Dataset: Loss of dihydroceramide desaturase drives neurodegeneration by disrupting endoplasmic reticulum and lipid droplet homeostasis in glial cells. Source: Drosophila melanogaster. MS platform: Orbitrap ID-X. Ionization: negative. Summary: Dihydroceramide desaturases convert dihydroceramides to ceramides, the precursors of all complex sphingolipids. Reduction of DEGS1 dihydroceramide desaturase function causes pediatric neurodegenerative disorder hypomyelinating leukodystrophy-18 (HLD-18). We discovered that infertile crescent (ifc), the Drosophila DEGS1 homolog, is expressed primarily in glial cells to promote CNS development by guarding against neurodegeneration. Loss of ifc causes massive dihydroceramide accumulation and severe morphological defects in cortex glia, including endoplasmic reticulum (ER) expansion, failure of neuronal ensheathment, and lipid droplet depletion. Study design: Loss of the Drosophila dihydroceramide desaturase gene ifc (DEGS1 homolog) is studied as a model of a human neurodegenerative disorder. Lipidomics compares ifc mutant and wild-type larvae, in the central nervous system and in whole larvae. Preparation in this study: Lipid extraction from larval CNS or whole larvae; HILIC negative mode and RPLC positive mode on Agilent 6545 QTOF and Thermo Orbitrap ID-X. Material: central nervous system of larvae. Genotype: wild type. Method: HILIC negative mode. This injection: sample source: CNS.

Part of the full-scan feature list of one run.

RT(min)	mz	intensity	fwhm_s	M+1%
0.22	91.022	1.7e5	15	-
0.22	116.928	8.1e4	6	-
0.22	91.021	3.6e4	15	-
0.22	156.946	3.5e4	13	-
0.22	135.945	3.0e4	8	-
0.31	128.035	3.8e4	21	6
0.34	94.981	3.6e5	8	-
0.34	94.980	8.6e4	11	-
0.34	194.906	3.5e4	8	-
0.34	91.030	3.5e4	15	-
0.34	97.041	3.4e4	13	-
0.37	88.040	4.0e4	19	-
0.40	166.054	1.2e5	17	-
0.40	116.928	9.2e4	22	-
0.44	99.020	4.4e4	22	-
0.47	93.009	1.0e5	13	-
0.56	114.936	3.2e4	13	-
0.62	166.054	1.3e5	13	4
0.62	128.035	3.5e4	11	5
0.69	116.928	6.5e4	9	-
0.72	93.009	1.2e5	52	-
0.72	93.009	2.8e4	43	-
0.75	697.462	1.0e5	7	71
0.75	710.471	8.7e4	10	67
0.75	684.455	6.6e4	9	77
0.75	709.965	4.1e4	9	-
0.75	696.454	4.0e4	10	-
0.75	723.478	3.1e4	10	80
0.75	671.448	2.7e4	9	68
0.78	745.505	5.8e4	8	-
0.80	311.169	1.5e6	7	15
0.80	325.184	1.4e6	7	18
0.80	339.200	8.3e5	7	18
0.80	248.080	7.5e5	8	27
0.80	297.153	6.0e5	7	13
0.80	321.174	4.1e5	8	14
0.80	265.148	3.3e5	7	-
0.80	473.283	3.1e5	7	26
0.80	341.269	2.9e5	8	22
0.80	241.072	1.5e5	8	26
0.80	251.096	1.2e5	7	-
0.80	301.015	4.6e4	8	-
0.80	114.936	4.3e4	23	-
0.80	313.238	3.5e4	7	-
0.80	239.067	3.2e4	8	-
0.80	76.970	2.9e4	15	-
0.80	137.940	2.6e4	36	-
0.83	255.233	4.1e7	7	17
0.83	283.264	2.7e7	8	19
0.83	281.249	1.0e7	8	20
0.83	279.233	5.8e6	7	19
0.83	293.176	4.8e6	7	18
0.83	277.217	2.6e6	7	16
0.83	786.530	1.1e6	7	49
0.83	784.514	7.7e5	7	41
0.83	859.535	5.3e5	7	39
0.83	236.106	4.9e5	7	18
0.83	833.519	4.8e5	7	43
0.83	758.499	4.5e5	7	43
0.83	782.498	4.3e5	7	47
0.83	831.504	3.7e5	7	42
0.83	221.155	3.7e5	7	11
0.83	311.296	3.1e5	7	28
0.83	760.512	2.8e5	7	41
0.83	269.249	2.7e5	7	-
0.83	857.519	2.3e5	7	73
0.83	253.212	2.3e5	5	-
0.83	173.494	2.3e5	7	-
0.83	254.217	2.2e5	5	-
0.83	861.547	2.0e5	7	38
0.83	298.239	1.8e5	7	-
0.83	239.129	1.5e5	7	-
0.83	326.270	1.3e5	5	-
0.83	780.482	1.2e5	7	37
0.83	253.210	1.2e5	5	-
0.83	511.474	1.1e5	5	-
0.83	789.546	1.1e5	7	-
0.83	305.179	1.1e5	8	-
0.83	756.481	1.1e5	7	28
0.83	339.327	1.0e5	5	-
0.83	225.183	1.0e5	5	-
0.83	70.816	9.8e4	5	-
0.83	185.154	9.5e4	8	-
0.83	297.244	9.4e4	7	-
0.83	392.761	9.3e4	7	47
0.83	807.504	8.5e4	7	-
0.83	249.078	8.1e4	8	-
0.83	211.018	7.8e4	5	-
0.83	227.197	7.4e4	8	-
0.83	778.465	7.4e4	7	-
0.83	732.482	7.3e4	7	-
0.83	220.147	7.2e4	7	-
0.83	309.170	6.1e4	5	-
0.83	187.134	5.6e4	5	-
0.83	269.139	5.5e4	7	-
0.83	251.202	4.8e4	7	-
0.83	367.358	4.8e4	5	-
0.83	121.041	4.4e4	18	-
0.83	754.467	4.4e4	8	-
0.83	234.064	4.2e4	8	-
0.83	178.051	4.0e4	17	-
0.83	70.312	3.9e4	7	-
0.83	130.087	3.4e4	49	-
0.83	391.753	3.4e4	7	-
0.83	299.259	3.2e4	8	-
0.83	205.160	3.2e4	8	-
0.83	73.029	3.1e4	8	-
0.83	145.050	3.0e4	8	-
0.83	209.155	2.9e4	12	-
0.83	855.503	2.9e4	5	-
0.83	134.047	2.7e4	45	-
0.83	157.052	2.7e4	14	-
0.83	241.181	2.6e4	12	-
0.86	253.218	1.2e7	7	18
0.86	227.202	3.5e6	7	12
0.86	199.170	1.5e6	5	10
0.86	225.186	8.5e5	7	14
0.86	157.121	6.6e5	7	-
0.86	241.218	5.0e5	7	-
0.86	213.186	3.1e5	7	11
0.86	171.137	2.0e5	7	-
0.86	199.168	1.9e5	7	-
0.86	172.142	1.5e5	5	-
0.86	267.233	9.1e4	7	-
0.86	135.945	8.4e4	16	-
0.86	285.126	8.1e4	5	-
0.86	126.905	8.0e4	10	-
0.86	829.489	7.4e4	7	-
0.86	271.228	6.8e4	7	-
0.86	171.102	6.4e4	8	-
0.86	128.035	6.1e4	15	-
0.86	269.212	5.8e4	7	-
0.86	88.040	5.6e4	27	-
0.86	375.034	3.7e4	10	-
0.86	237.113	3.5e4	7	-
0.86	116.934	2.5e4	39	-
0.89	158.127	6.0e5	5	-
0.89	112.985	1.2e5	35	-
0.89	173.495	6.6e4	8	-
0.89	91.030	6.4e4	42	-
0.89	68.014	5.6e4	27	-
0.89	74.025	4.7e4	10	-
0.89	197.154	4.4e4	7	-
0.89	185.118	4.1e4	12	-
0.89	143.106	4.0e4	8	-
0.89	301.217	3.7e4	7	-
0.89	113.036	3.5e4	51	-
0.89	183.139	3.4e4	8	-
0.89	145.087	3.3e4	8	-
0.89	201.113	3.2e4	12	-
0.89	92.025	3.0e4	19	-
0.89	116.025	2.9e4	34	-
0.89	155.108	2.9e4	12	-
0.89	141.021	2.8e4	10	-
0.89	130.931	2.7e4	45	-
0.91	157.121	5.5e5	5	-
0.91	207.012	1.6e5	5	-
0.91	227.129	5.6e4	7	-
0.91	163.076	4.4e4	7	-
0.91	187.095	3.6e4	12	-
0.91	149.060	3.6e4	5	-
0.94	242.176	2.9e5	7	-
0.94	171.103	1.3e5	10	-
0.94	115.075	4.8e4	7	-
0.97	173.118	5.3e4	13	-
0.97	143.071	3.1e4	15	-
1.00	165.039	6.6e4	13	-
1.03	283.264	1.4e8	5	19
1.03	384.312	7.5e6	5	23
1.03	400.307	6.3e6	5	24
1.03	357.301	5.5e6	5	-
1.03	417.322	2.3e6	5	24
1.03	714.508	2.1e6	7	48
1.03	716.524	1.9e6	7	52
1.03	401.291	1.6e6	5	-
1.03	715.610	1.3e6	5	34
1.03	375.311	1.3e6	5	-
1.03	742.539	1.3e6	7	45
1.03	712.493	1.2e6	7	42
1.03	173.494	9.2e5	7	-
1.03	740.524	9.0e5	7	52
1.03	697.292	8.6e5	7	25
1.03	687.545	8.0e5	5	-
1.03	239.060	7.7e5	8	-
1.03	688.492	7.4e5	7	-
1.03	165.041	7.2e5	10	-
1.03	726.544	7.0e5	7	24
1.03	284.260	6.4e5	5	-
1.03	372.275	6.3e5	7	-
1.03	255.227	5.9e5	7	-
1.03	311.296	5.9e5	5	24
1.03	313.079	5.4e5	7	-
1.03	223.028	5.1e5	8	-
1.03	70.816	5.0e5	5	-
1.03	269.249	4.7e5	5	18
1.03	277.218	4.3e5	5	19
1.03	443.248	3.5e5	5	-
1.03	738.509	3.4e5	7	61
1.03	686.476	3.3e5	10	-
1.03	91.022	3.1e5	34	-
